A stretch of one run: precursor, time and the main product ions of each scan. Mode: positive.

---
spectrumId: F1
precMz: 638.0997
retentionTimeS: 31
mz: [160.058,215.033,259.022,293.100,294.093,295.117,343.003,346.004,349.016,355.011]
intensity: [29,5,5,100,4,9,4,4,12,4]

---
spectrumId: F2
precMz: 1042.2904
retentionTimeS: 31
mz: [160.060,293.098,294.103,315.080,331.048,607.178,608.173,623.135,624.141,916.224]
intensity: [10,100,15,36,16,8,7,44,9,9]

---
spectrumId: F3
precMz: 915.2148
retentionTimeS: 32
mz: [287.055,293.104,331.048,332.047,623.137,624.141,625.151,627.134]
intensity: [7,4,73,7,100,26,10,4]

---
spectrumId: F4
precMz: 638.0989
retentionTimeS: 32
mz: [160.062,161.066,216.077,240.045,246.009,293.097,294.101,349.009]
intensity: [42,7,5,6,6,100,15,16]

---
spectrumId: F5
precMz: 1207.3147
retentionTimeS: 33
mz: [293.100,315.080,331.046,337.053,623.135,624.135,625.142,629.155,915.233,916.239]
intensity: [16,12,31,8,100,20,5,9,20,11]

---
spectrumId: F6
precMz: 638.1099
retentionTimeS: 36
mz: [160.057,293.100,294.100,315.081,346.016,349.010]
intensity: [18,100,15,5,10,15]

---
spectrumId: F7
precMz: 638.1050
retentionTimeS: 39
mz: [160.059,247.098,293.098,294.103,295.101,346.032,349.014,351.024]
intensity: [16,7,100,10,7,4,13,4]

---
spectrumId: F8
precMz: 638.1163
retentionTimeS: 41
mz: [132.070,160.057,278.005,293.097,294.103,302.034,346.012,349.020,350.023,557.921]
intensity: [4,27,4,100,16,6,6,22,6,6]

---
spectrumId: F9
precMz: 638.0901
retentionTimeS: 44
mz: [132.063,136.154,160.059,293.099,294.110,295.970,349.020]
intensity: [6,5,48,100,12,4,13]

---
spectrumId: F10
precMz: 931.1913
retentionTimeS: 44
mz: [160.062,263.033,293.098,294.102,315.077,349.015,353.033,638.103,641.108]
intensity: [9,4,100,16,9,14,6,29,9]

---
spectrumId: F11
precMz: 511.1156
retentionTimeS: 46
mz: [225.054,243.067,269.044,287.055,305.063,331.042,332.059,349.054,446.027,511.122]
intensity: [6,12,10,34,13,100,12,26,7,7]

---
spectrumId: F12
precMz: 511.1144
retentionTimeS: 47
mz: [160.061,181.062,207.044,225.053,269.047,287.061,305.076,331.046,332.053,349.056]
intensity: [13,11,12,9,7,38,18,100,26,43]

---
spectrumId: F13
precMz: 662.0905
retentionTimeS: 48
mz: [209.972,315.045,315.081,316.082,375.013,426.039,616.088,622.023,622.061,662.086]
intensity: [8,6,100,8,7,8,7,9,8,11]

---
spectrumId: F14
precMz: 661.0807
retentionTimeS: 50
mz: [193.235,239.023,281.015,315.080,316.077,370.999,478.061,503.060,622.029,661.080]
intensity: [10,8,22,58,23,7,10,8,16,100]

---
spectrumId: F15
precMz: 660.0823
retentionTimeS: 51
mz: [295.107,315.077,316.085,369.176,466.036,470.027,528.052,546.056,617.078,622.778]
intensity: [6,100,16,7,6,9,6,6,8,9]

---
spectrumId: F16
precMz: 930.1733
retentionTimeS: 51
mz: [160.058,293.097,294.105,295.122,349.014,351.011,353.025,598.261,638.099,930.183]
intensity: [5,100,8,5,7,6,14,7,19,8]

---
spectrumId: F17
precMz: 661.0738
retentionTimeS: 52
mz: [235.089,298.008,308.972,315.079,361.015,369.001,405.016,546.057,553.113,557.075]
intensity: [12,12,14,100,9,9,9,19,13,10]

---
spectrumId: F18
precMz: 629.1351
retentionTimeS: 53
mz: [160.060,247.100,288.066,293.099,315.080,337.059,338.058,473.384,485.115,626.040]
intensity: [29,7,7,35,15,100,14,8,10,9]

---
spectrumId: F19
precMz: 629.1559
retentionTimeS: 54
mz: [132.003,145.020,204.025,293.095,315.076,333.059,335.030,337.061,338.066,629.153]
intensity: [6,4,9,24,14,5,6,100,6,12]

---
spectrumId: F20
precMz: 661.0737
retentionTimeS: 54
mz: [160.058,237.969,315.078,317.097,387.006,396.038,426.076,513.506,549.097,661.082]
intensity: [12,9,73,11,13,11,16,10,11,100]

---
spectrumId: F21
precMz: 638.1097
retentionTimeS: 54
mz: [132.065,134.068,160.062,200.039,293.097,294.099,295.095,346.024,349.025,351.016]
intensity: [7,7,15,8,100,10,8,7,18,7]

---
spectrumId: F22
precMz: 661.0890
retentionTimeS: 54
mz: [205.863,207.043,315.079,315.191,316.086,317.085,367.999,488.049,602.083,661.087]
intensity: [12,9,88,10,21,10,10,9,11,100]

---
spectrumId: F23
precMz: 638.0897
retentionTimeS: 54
mz: [132.065,160.064,164.824,214.045,293.039,293.097,294.094,295.106,349.021,602.037]
intensity: [9,21,30,9,5,100,11,11,29,5]

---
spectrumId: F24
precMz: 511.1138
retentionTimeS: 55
mz: [225.058,243.063,287.051,305.053,330.992,331.045,332.044,347.011,349.055,421.989]
intensity: [19,13,6,10,6,100,11,7,22,6]

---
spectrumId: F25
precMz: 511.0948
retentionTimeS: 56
mz: [213.053,224.063,287.058,331.042,332.038,333.053,349.054,427.978,491.168,504.018]
intensity: [9,12,10,100,8,12,40,7,9,9]

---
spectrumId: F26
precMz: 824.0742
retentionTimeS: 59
mz: [203.053,204.062,235.095,315.080,644.016,645.008,646.017,718.078,736.988,806.938]
intensity: [76,9,7,13,100,18,9,7,7,7]

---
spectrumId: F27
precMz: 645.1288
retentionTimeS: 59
mz: [203.049,293.082,351.023,353.023,365.237,371.029,375.013,496.975,524.246,642.127]
intensity: [44,28,48,100,30,28,33,32,29,42]

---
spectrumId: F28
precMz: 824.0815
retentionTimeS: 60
mz: [203.051,206.113,315.079,316.082,604.982,644.009,644.717,645.018,684.951,749.020]
intensity: [61,8,32,13,11,100,11,10,10,9]

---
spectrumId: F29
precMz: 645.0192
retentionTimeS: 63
mz: [247.033,267.041,293.102,315.076,349.018,353.026,357.021,478.862,553.085,645.017]
intensity: [13,13,14,35,19,100,15,15,11,56]

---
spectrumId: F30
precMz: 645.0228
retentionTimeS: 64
mz: [182.043,294.113,309.027,335.019,338.750,348.986,353.031,354.030,438.011,645.014]
intensity: [27,36,39,24,48,30,100,29,26,72]

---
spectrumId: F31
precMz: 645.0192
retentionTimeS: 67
mz: [305.047,337.062,352.419,353.028,371.037,455.048,467.847,563.486,585.987,645.016]
intensity: [15,18,19,85,18,15,18,16,17,100]

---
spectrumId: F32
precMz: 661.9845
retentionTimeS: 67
mz: [143.030,182.043,315.079,316.088,361.028,376.980,482.991,518.949,546.077,659.972]
intensity: [7,10,100,9,10,8,10,9,15,22]

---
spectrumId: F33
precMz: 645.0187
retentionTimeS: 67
mz: [315.078,353.025,357.017,371.048,406.174,413.996,470.917,536.987,602.090,645.021]
intensity: [37,100,27,40,24,40,25,25,24,92]

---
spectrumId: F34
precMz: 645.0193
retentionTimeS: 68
mz: [160.055,247.042,287.053,337.942,353.022,371.044,372.049,517.960,584.945,645.010]
intensity: [27,28,31,21,24,38,24,33,21,100]

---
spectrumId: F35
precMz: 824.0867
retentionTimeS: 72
mz: [203.052,644.009,645.016,646.016]
intensity: [57,100,21,4]

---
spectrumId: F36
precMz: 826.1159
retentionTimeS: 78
mz: [188.068,203.053,205.091,242.929,622.027,623.033,624.042,644.010,645.021,646.003]
intensity: [8,68,8,4,55,10,4,100,13,6]

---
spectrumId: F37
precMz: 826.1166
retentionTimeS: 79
mz: [188.071,203.052,204.055,205.098,206.104,622.028,623.021,644.013,645.010,646.024]
intensity: [8,54,12,16,5,58,7,100,20,5]

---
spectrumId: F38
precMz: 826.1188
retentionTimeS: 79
mz: [188.070,203.052,205.098,622.029,623.034,644.011,644.957,645.022]
intensity: [12,46,36,76,9,100,5,15]

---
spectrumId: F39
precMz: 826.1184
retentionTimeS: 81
mz: [188.070,203.052,204.059,205.097,393.978,540.008,622.029,623.043,644.010,645.008]
intensity: [18,49,9,19,5,5,64,14,100,11]

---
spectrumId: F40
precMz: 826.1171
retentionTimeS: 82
mz: [188.071,203.051,204.058,205.096,206.099,622.030,623.034,644.014,645.006,646.009]
intensity: [16,51,5,36,5,100,16,97,11,5]

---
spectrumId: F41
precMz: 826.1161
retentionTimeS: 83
mz: [127.057,188.069,203.050,205.097,310.995,622.028,623.031,644.009,645.014,646.017]
intensity: [6,22,57,26,5,90,16,100,18,5]

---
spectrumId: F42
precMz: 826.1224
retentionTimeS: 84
mz: [188.072,203.053,205.099,206.099,540.003,622.031,623.036,644.012,645.019,646.018]
intensity: [25,49,21,5,7,100,19,84,14,5]

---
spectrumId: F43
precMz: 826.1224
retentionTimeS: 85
mz: [188.068,203.054,205.099,622.027,623.035,644.014,645.013,646.017]
intensity: [9,35,35,100,10,52,9,5]

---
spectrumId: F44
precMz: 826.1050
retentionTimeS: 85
mz: [188.072,203.052,204.062,205.096,249.064,622.028,623.039,624.027,644.012,645.013]
intensity: [24,63,5,34,5,100,13,6,97,25]

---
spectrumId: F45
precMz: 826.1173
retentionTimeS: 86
mz: [188.070,189.075,203.052,205.096,622.029,623.031,644.010,645.015]
intensity: [15,5,45,10,100,7,98,7]

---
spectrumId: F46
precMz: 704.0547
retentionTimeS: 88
mz: [84.077,189.074,528.791,596.903,602.030,616.029,643.863,644.012,645.004,646.157]
intensity: [10,6,9,8,7,7,11,100,12,6]

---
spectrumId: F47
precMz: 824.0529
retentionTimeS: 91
mz: [188.070,203.051,205.097,213.096,510.389,544.797,622.004,644.011,645.025,711.826]
intensity: [9,79,9,6,7,10,8,100,13,6]

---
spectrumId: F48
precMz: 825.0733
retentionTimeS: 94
mz: [203.055,221.074,314.089,644.012,645.014]
intensity: [38,4,5,100,14]

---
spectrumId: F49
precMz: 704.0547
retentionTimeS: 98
mz: [166.950,203.055,372.994,404.904,526.011,529.689,602.030,644.012,644.084,645.022]
intensity: [9,12,9,8,13,12,18,100,10,22]

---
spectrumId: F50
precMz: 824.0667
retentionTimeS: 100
mz: [146.060,203.053,455.058,538.811,640.368,643.922,644.015,645.022,803.819]
intensity: [4,56,5,4,6,7,100,21,4]

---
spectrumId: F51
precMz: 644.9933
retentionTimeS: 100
mz: [300.931,309.982,326.985,462.901,467.086,480.851,502.514,525.849,546.403,586.000]
intensity: [78,97,97,89,100,78,100,78,75,69]

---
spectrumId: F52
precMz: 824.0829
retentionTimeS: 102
mz: [199.057,203.052,204.052,469.095,546.877,644.008,645.011,646.029,671.284,822.451]
intensity: [5,36,9,6,6,100,15,9,5,5]

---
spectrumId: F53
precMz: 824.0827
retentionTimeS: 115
mz: [191.061,203.050,204.054,458.777,622.822,644.014,644.954,645.028,646.018,717.787]
intensity: [7,70,6,6,8,100,5,10,5,8]

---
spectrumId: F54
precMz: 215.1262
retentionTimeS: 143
mz: [115.960,156.894,184.969,215.128]
intensity: [8,9,10,100]

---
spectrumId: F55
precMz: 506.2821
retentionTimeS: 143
mz: [129.102,147.078,159.091,175.116,216.138,416.237,459.249,488.319,501.778,506.282]
intensity: [9,8,25,11,6,7,9,13,7,100]

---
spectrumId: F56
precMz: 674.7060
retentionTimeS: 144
mz: [83.027,129.104,164.092,220.202,323.162,401.188,415.727,443.777,462.266,674.705]
intensity: [11,14,10,10,10,10,10,9,10,100]

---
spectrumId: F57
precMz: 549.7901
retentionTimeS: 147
mz: [110.070,159.091,171.068,251.130,279.121,296.147,306.111,324.153,359.198,549.788]
intensity: [24,5,5,6,6,12,6,6,6,100]

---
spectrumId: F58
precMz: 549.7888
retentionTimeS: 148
mz: [110.070,199.072,296.150,297.158,306.113,324.148,489.318,533.282,540.786,549.792]
intensity: [14,5,13,4,4,10,5,4,4,100]

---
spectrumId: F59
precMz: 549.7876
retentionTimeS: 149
mz: [228.168,289.192,296.153,306.118,325.150,396.983,470.219,481.257,516.777,549.786]
intensity: [10,8,22,7,7,7,8,9,8,100]

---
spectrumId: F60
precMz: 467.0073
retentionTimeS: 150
mz: [86.095,87.098,129.102,132.100,160.093,253.153,294.169,369.013,391.227,460.276]
intensity: [100,10,22,29,10,10,9,10,9,11]

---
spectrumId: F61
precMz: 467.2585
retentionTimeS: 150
mz: [86.095,129.101,132.101,172.056,204.130,279.233,349.179,435.327,437.231,467.254]
intensity: [100,19,45,12,12,11,10,13,11,16]

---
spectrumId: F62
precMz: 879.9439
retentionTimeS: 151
mz: [173.125,186.074,201.124,204.088,274.091,292.108,300.197,806.915,848.453,879.952]
intensity: [22,23,13,20,100,22,12,20,12,18]

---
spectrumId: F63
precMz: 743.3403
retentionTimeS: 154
mz: [173.126,292.120,455.748,541.820,637.721,644.018,729.875,732.675,734.851,743.334]
intensity: [39,43,42,43,40,45,39,54,48,100]

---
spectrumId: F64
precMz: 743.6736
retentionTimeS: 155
mz: [186.091,274.085,528.735,571.634,598.932,644.020,666.339,738.011,740.984,743.676]
intensity: [15,18,14,14,16,19,14,17,17,100]

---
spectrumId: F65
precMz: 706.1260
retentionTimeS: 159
mz: [226.155,256.083,377.227,447.252,455.762,466.257,644.010,645.021,656.346,704.390]
intensity: [8,11,9,9,8,9,100,15,10,9]

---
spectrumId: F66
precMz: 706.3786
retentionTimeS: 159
mz: [197.126,292.106,469.922,548.771,595.305,633.319,643.614,644.009,686.138,703.888]
intensity: [7,17,8,8,8,10,8,100,9,12]

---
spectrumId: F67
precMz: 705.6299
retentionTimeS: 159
mz: [152.067,274.091,340.728,455.769,491.271,503.344,564.280,623.660,644.013,645.013]
intensity: [9,16,8,8,10,8,10,8,100,22]

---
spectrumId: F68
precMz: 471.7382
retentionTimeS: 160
mz: [86.096,132.102,169.077,245.187,296.156,306.122,324.144,349.651,397.185,453.188]
intensity: [100,74,7,22,13,9,19,12,13,11]

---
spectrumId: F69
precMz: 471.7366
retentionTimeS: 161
mz: [86.095,132.102,245.180,295.307,296.148,306.117,324.148,383.189,392.198,398.185]
intensity: [100,69,17,10,14,10,18,13,12,10]

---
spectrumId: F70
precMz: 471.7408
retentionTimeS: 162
mz: [86.097,147.092,162.125,245.198,293.855,350.159,356.766,419.901,439.523,453.343]
intensity: [100,40,47,60,41,40,57,47,45,46]

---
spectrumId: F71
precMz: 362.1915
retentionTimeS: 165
mz: [86.094,192.943,202.988,212.942,268.912,281.781,284.852,301.117,335.787,362.194]
intensity: [7,8,7,7,8,8,11,7,10,100]

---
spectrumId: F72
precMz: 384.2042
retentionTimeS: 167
mz: [117.091,133.094,144.077,166.089,233.905,278.891,295.091,313.201,361.037,384.205]
intensity: [5,5,5,5,5,6,6,5,7,100]

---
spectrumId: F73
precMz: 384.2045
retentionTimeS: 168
mz: [184.999,219.906,272.071,288.905,320.999,329.875,342.858,368.136,381.703,384.201]
intensity: [7,7,8,10,9,8,8,10,7,100]

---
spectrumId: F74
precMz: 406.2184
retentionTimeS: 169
mz: [144.075,166.087,210.111,291.928,336.752,339.787,357.816,394.851,403.711,406.216]
intensity: [3,3,2,3,3,3,3,3,3,100]

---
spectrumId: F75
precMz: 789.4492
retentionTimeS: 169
mz: [129.101,169.127,383.266,492.832,564.910,571.104,626.795,647.254,785.487,789.445]
intensity: [4,4,4,5,4,5,5,5,4,100]

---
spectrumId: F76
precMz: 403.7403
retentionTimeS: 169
mz: [144.082,156.013,166.095,166.123,279.071,327.843,348.982,378.001,379.469,396.806]
intensity: [76,59,100,64,39,38,50,52,40,51]

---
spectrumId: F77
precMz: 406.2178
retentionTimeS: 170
mz: [102.072,124.081,157.886,166.089,185.101,221.857,326.306,326.820,382.961,406.222]
intensity: [8,6,5,7,6,5,5,5,5,100]

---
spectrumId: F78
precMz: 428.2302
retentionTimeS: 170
mz: [133.082,166.088,210.114,231.788,234.162,274.042,283.179,350.398,419.505,428.231]
intensity: [5,7,4,3,3,5,5,3,4,100]

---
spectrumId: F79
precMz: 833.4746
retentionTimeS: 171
mz: [130.064,232.988,295.156,443.154,543.315,646.021,690.215,793.815,818.947,833.472]
intensity: [6,10,8,6,6,6,6,6,6,100]

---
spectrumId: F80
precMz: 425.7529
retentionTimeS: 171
mz: [131.045,177.115,185.041,187.147,210.111,232.133,241.845,302.125,321.119,361.065]
intensity: [96,82,98,96,93,80,93,78,100,78]

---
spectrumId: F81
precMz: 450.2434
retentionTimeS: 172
mz: [133.057,133.092,224.850,285.122,354.805,357.806,373.195,403.927,429.012,450.246]
intensity: [5,6,4,5,5,4,5,4,4,100]

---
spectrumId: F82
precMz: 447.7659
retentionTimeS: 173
mz: [89.060,133.084,166.087,177.114,225.115,274.118,275.978,324.928,363.911,394.322]
intensity: [41,100,55,41,46,40,44,78,50,43]

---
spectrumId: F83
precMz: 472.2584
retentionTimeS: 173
mz: [133.085,266.100,315.154,357.960,366.848,421.385,458.238,461.259,469.731,472.260]
intensity: [6,4,4,4,4,4,4,4,6,100]

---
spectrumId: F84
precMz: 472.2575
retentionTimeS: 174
mz: [89.058,133.087,177.110,188.104,210.118,232.127,254.152,316.078,424.870,472.258]
intensity: [5,9,4,4,3,4,3,4,3,100]

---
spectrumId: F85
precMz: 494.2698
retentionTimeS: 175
mz: [133.086,162.056,166.095,245.980,322.104,329.118,355.175,361.830,404.137,494.267]
intensity: [9,7,6,5,6,6,6,5,5,100]

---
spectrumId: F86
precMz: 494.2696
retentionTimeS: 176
mz: [84.077,133.086,188.102,210.110,265.169,285.176,303.192,304.119,429.180,494.269]
intensity: [3,15,3,3,3,3,3,3,3,100]

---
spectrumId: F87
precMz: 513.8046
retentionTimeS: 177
mz: [159.099,166.085,210.121,217.107,315.372,324.011,346.750,381.049,404.848,499.258]
intensity: [42,100,62,65,41,39,43,41,48,40]

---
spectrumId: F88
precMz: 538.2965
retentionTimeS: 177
mz: [89.058,177.113,188.108,276.179,295.197,333.194,427.715,527.311,535.281,538.295]
intensity: [6,4,9,4,4,5,4,4,3,100]

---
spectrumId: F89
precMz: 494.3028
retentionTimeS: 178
mz: [227.143,234.214,257.188,258.194,285.181,286.185,303.194,321.208,404.027,441.011]
intensity: [38,14,65,48,63,13,100,34,15,14]

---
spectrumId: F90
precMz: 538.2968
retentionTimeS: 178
mz: [87.042,89.059,131.069,133.080,177.121,289.795,364.828,368.334,535.282,538.294]
intensity: [8,9,9,7,9,7,6,10,7,100]

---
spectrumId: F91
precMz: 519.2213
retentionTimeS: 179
mz: [188.104,199.020,343.187,344.190,350.867,353.373,397.403,449.264,454.297,519.224]
intensity: [17,40,76,22,13,17,21,15,17,100]

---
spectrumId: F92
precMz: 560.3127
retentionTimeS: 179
mz: [144.079,155.100,166.092,177.117,232.123,416.915,468.247,511.868,549.818,560.309]
intensity: [10,7,13,10,7,8,7,7,9,100]

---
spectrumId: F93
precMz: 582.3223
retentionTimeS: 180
mz: [89.058,254.140,276.161,435.262,549.816,568.295,571.326,579.841,580.152,582.321]
intensity: [17,8,7,8,9,7,11,10,8,100]

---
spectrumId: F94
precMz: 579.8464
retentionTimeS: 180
mz: [89.059,100.071,290.245,424.127,445.051,448.181,480.518,536.271,564.140,579.848]
intensity: [85,47,47,46,58,56,47,55,53,100]

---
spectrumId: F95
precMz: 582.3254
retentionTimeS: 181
mz: [89.058,119.050,129.115,133.086,199.126,243.863,246.942,283.888,458.683,582.323]
intensity: [15,12,15,11,17,14,15,12,12,100]

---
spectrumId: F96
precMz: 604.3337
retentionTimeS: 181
mz: [177.109,233.058,395.048,417.079,427.148,495.295,495.537,495.952,507.498,604.341]
intensity: [14,11,11,11,13,12,11,11,13,100]

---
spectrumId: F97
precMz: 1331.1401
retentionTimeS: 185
mz: [138.054,204.087,274.094,292.105,366.140,1320.632,1321.478,1325.108,1327.180,1328.060]
intensity: [70,61,88,51,100,32,32,34,31,30]

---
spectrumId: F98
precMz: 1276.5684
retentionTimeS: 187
mz: [120.080,138.055,168.067,186.078,204.086,274.096,366.138,657.245,1253.607,1268.004]
intensity: [32,38,33,32,100,51,54,29,22,22]

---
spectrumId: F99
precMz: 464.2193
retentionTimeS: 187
mz: [137.004,216.923,237.102,239.118,274.035,288.161,297.128,346.198,414.362,464.217]
intensity: [4,4,5,4,5,10,24,4,5,100]

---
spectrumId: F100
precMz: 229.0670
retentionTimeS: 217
mz: [128.949,145.928,163.938,175.147,186.959,193.154,204.969,211.058,212.064,229.068]
intensity: [12,17,28,22,13,12,12,15,56,100]

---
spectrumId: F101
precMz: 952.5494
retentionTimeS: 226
mz: [86.095,120.080,136.075,138.054,141.100,168.064,187.107,204.085,270.145,288.156]
intensity: [29,100,47,41,38,29,31,29,53,76]

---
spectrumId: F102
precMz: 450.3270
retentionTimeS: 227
mz: [76.039,229.163,257.217,339.271,340.280,397.803,414.297,415.299,416.316,432.301]
intensity: [10,13,11,46,17,11,100,28,13,13]

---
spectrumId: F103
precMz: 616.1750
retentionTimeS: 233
mz: [226.908,246.915,254.925,289.938,336.951,498.148,540.001,557.160,558.160,616.175]
intensity: [8,8,11,10,9,14,11,10,12,100]

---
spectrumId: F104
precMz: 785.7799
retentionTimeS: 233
mz: [86.096,120.080,129.101,184.072,764.445,764.558,781.285,782.560,783.458,783.853]
intensity: [30,19,44,100,22,19,17,20,16,17]

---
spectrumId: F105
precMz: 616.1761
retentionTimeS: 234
mz: [405.062,475.995,497.179,498.152,540.003,557.163,558.166,559.157,614.182,616.175]
intensity: [1,1,1,3,1,11,5,1,7,100]

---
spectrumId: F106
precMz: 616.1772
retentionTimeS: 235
mz: [498.151,499.148,500.156,555.160,557.163,558.167,559.165,614.182,616.176]
intensity: [5,2,1,1,16,6,2,7,100]

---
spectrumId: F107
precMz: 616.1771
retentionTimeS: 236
mz: [498.150,499.152,555.169,556.174,557.164,558.164,559.166,614.183,616.177]
intensity: [5,2,1,1,12,4,1,7,100]

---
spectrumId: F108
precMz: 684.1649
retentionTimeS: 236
mz: [159.091,289.850,508.875,519.164,521.147,594.165,654.164,656.173,657.175,665.365]
intensity: [15,16,23,19,25,26,15,100,56,19]

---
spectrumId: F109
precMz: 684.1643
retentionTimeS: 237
mz: [120.079,209.090,521.138,594.168,638.177,654.175,656.168,657.170,662.886,673.274]
intensity: [7,13,12,13,12,10,100,40,9,13]

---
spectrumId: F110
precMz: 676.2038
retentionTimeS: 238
mz: [86.093,498.153,527.676,556.169,557.165,614.179,615.173,615.814,616.178,617.177]
intensity: [7,5,5,5,10,17,7,6,100,47]

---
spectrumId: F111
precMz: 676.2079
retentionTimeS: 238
mz: [435.410,498.163,557.160,558.168,598.641,614.187,616.179,617.188,634.199,660.021]
intensity: [7,9,11,7,6,7,100,45,8,6]

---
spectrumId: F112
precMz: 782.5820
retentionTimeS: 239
mz: [86.098,120.080,159.093,184.072,226.120,276.140,509.274,701.504,742.644,782.577]
intensity: [30,45,25,100,35,23,23,31,24,75]

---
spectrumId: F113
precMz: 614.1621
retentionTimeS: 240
mz: [498.148,499.156,555.169,557.163,558.169,559.167,572.143]
intensity: [44,19,11,100,40,7,5]

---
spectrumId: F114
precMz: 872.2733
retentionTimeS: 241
mz: [120.082,129.102,292.105,548.852,614.187,616.176,617.180,818.237,858.285,868.002]
intensity: [22,27,13,12,12,100,27,13,14,12]

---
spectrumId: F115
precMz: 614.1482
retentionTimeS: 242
mz: [399.924,498.149,499.147,526.145,527.487,557.165,558.166,559.164,572.150,612.386]
intensity: [4,27,11,5,5,100,51,8,14,5]

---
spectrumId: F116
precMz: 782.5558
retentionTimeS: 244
mz: [86.097,184.074,721.468,734.621,753.026,762.681,763.918,769.627,772.831,780.972]
intensity: [18,100,10,10,12,9,11,12,9,10]

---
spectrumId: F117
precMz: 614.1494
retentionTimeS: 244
mz: [344.175,498.148,499.153,500.153,555.169,557.094,557.165,558.162,572.154,612.174]
intensity: [13,42,22,8,9,8,100,48,32,8]

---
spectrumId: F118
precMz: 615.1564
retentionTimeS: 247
mz: [480.213,496.176,498.154,499.143,544.436,557.160,558.114,558.164,572.141,573.148]
intensity: [14,16,32,44,12,100,15,27,32,18]

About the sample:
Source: Homo sapiens
Mass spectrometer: maXis
Project: DrugMetabolism
Accession: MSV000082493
